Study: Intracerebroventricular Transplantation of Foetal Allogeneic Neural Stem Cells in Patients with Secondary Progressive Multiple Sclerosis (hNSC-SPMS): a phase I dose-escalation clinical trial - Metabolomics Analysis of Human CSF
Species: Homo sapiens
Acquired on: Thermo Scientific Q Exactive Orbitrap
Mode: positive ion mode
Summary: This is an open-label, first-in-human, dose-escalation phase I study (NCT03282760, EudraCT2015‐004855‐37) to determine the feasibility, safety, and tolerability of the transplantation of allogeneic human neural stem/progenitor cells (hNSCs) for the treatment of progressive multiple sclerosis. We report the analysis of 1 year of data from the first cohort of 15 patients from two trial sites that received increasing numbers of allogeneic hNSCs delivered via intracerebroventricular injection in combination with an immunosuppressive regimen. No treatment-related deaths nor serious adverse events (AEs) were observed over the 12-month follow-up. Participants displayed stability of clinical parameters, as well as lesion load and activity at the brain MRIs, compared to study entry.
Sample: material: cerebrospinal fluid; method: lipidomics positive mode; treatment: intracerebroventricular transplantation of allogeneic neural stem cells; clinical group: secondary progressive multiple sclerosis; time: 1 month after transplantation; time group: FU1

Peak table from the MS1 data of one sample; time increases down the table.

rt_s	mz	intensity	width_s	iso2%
73	178.4757	6.8e4	5	-
73	612.1659	6.2e4	10	-
73	763.1792	6.2e4	14	-
73	286.0088	5.9e4	9	-
73	521.1363	5.6e4	34	-
73	327.1467	5.4e4	5	-
73	158.1174	4.5e4	64	-
73	241.2159	4.1e4	37	-
73	186.1487	3.4e4	36	-
74	433.1374	2.7e5	5	-
74	595.2018	1.9e5	38	31
74	704.2107	1.7e5	21	-
74	473.0809	1.3e5	5	-
74	361.0071	1.2e5	5	-
74	533.1382	1.0e5	5	-
74	397.2922	9.9e4	13	-
74	558.1706	8.7e4	14	-
74	237.0790	8.2e4	7	-
74	611.1663	8.1e4	11	-
74	455.2531	7.9e4	10	-
74	269.2109	7.7e4	48	-
74	228.1592	7.2e4	114	-
74	397.2005	6.6e4	7	-
74	371.3153	5.5e4	23	-
74	155.1177	5.2e4	16	-
74	569.1915	4.5e4	16	-
74	333.0846	4.3e4	7	-
74	184.0567	4.2e4	32	-
74	540.1466	3.8e4	18	-
75	435.0544	2.5e5	5	-
75	171.1490	2.3e5	10	-
75	420.3312	1.6e5	11	-
75	411.2499	1.5e5	7	-
75	390.3206	1.4e5	6	-
75	399.3463	1.3e5	11	-
75	170.1174	1.1e5	97	-
75	431.3473	7.8e4	11	-
75	228.2320	6.2e4	34	-
75	206.1749	6.2e4	19	-
75	154.0973	5.1e4	59	-
